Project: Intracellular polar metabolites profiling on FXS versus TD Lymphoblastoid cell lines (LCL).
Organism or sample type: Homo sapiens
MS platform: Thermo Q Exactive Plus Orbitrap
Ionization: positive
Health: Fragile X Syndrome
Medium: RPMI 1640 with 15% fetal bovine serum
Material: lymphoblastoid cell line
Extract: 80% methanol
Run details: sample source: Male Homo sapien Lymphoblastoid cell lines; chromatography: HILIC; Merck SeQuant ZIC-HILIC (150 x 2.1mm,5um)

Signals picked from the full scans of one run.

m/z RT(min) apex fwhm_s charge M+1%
393.208 0.12 3.7e4 7 - -
439.382 0.12 3.1e4 10 - -
104.119 0.15 1.3e5 13 - -
193.002 0.15 4.4e4 10 - -
200.164 0.17 2.8e4 13 - -
183.102 0.19 3.6e4 9 - -
353.207 0.19 2.9e4 10 - -
173.128 0.22 3.3e4 15 - -
217.159 0.22 3.3e4 22 - -
178.159 0.22 2.9e4 12 - -
156.991 0.24 1.4e5 6 - -
416.373 0.24 3.9e4 10 - -
848.768 0.24 3.1e4 12 - -
370.233 0.27 2.6e4 13 - -
822.752 0.29 3.3e4 28 - -
223.154 0.32 4.0e4 9 - -
158.081 0.32 3.9e4 26 - -
189.138 0.32 3.8e4 7 - -
199.170 0.32 3.5e4 32 - -
295.227 0.32 3.4e4 15 - -
267.172 0.32 2.8e4 17 - -
211.169 0.32 2.7e4 23 - -
184.133 0.36 3.4e4 16 - -
210.149 0.36 2.9e4 23 - -
116.053 0.39 3.0e4 19 - -
216.066 0.41 4.0e4 12 - -
628.499 0.41 3.5e4 17 - -
202.144 0.41 2.8e4 15 - -
178.035 0.44 4.9e4 102 - -
159.157 0.46 3.4e4 28 - -
112.112 0.48 6.4e4 58 - -
850.783 0.48 3.3e4 16 - -
163.086 0.48 3.0e4 12 - -
571.461 0.48 2.5e4 10 - -
211.180 0.51 3.1e4 16 - -
119.126 0.53 3.5e5 26 - -
233.915 0.53 9.4e4 20 - -
209.138 0.53 5.5e4 17 - -
102.088 0.53 5.3e4 26 - -
135.092 0.53 5.0e4 48 - -
174.112 0.53 4.4e4 104 - -
103.087 0.53 4.2e4 99 - -
238.199 0.53 3.7e4 12 - -
138.128 0.53 3.5e4 20 - -
349.183 0.53 3.4e4 16 - -
245.165 0.53 3.3e4 10 - -
203.062 0.53 3.3e4 25 - -
218.108 0.53 3.3e4 17 - -
96.064 0.53 3.1e4 16 - -
527.434 0.61 3.3e4 6 - -
132.089 0.63 4.7e4 86 - -
203.121 0.63 4.1e4 26 - -
160.116 0.63 3.7e4 30 - -
257.149 0.63 3.3e4 12 - -
305.157 0.65 1.2e5 17 - -
165.139 0.65 5.0e4 28 - -
188.128 0.65 4.3e4 39 - -
164.070 0.65 3.6e4 33 - -
235.080 0.65 3.4e4 14 - -
212.033 0.65 3.2e4 7 - -
172.133 0.68 4.1e5 46 - -
190.051 0.68 3.6e5 6 - -
99.092 0.68 3.5e5 17 - -
250.051 0.68 3.4e5 6 - -
154.053 0.68 2.6e5 6 - -
198.079 0.68 2.5e5 6 - -
184.073 0.68 1.8e5 9 - -
140.068 0.68 1.5e5 7 - -
197.165 0.68 1.2e5 17 - -
113.060 0.68 1.0e5 7 - -
182.048 0.68 9.8e4 7 - -
160.901 0.68 8.5e4 22 - -
119.086 0.68 8.3e4 29 - -
178.086 0.68 6.1e4 33 - -
124.112 0.68 6.1e4 57 - -
87.103 0.68 5.6e4 33 - -
174.091 0.68 5.6e4 49 - -
304.300 0.68 5.3e4 22 - -
170.154 0.68 5.3e4 28 - -
271.151 0.68 5.2e4 9 - -
162.112 0.68 4.9e4 68 - -
483.408 0.68 4.6e4 22 - -
409.183 0.68 4.5e4 29 - -
235.169 0.68 4.3e4 89 - -
144.081 0.68 4.2e4 35 - -
365.207 0.68 3.5e4 25 - -
182.118 0.68 3.5e4 94 - -
279.101 0.68 3.3e4 44 - -
242.175 0.68 3.2e4 22 - -
202.144 0.68 3.1e4 22 - -
145.076 0.68 3.0e4 12 - -
280.162 0.68 2.9e4 10 - -
204.051 0.70 6.7e4 19 - -
216.066 0.70 4.5e4 41 - -
148.087 0.70 4.0e4 22 - -
146.060 0.73 3.7e4 16 - -
132.166 0.75 3.0e4 17 - -
264.196 0.77 5.1e4 32 - -
126.111 0.77 5.1e4 44 - -
181.026 0.77 4.0e4 10 - -
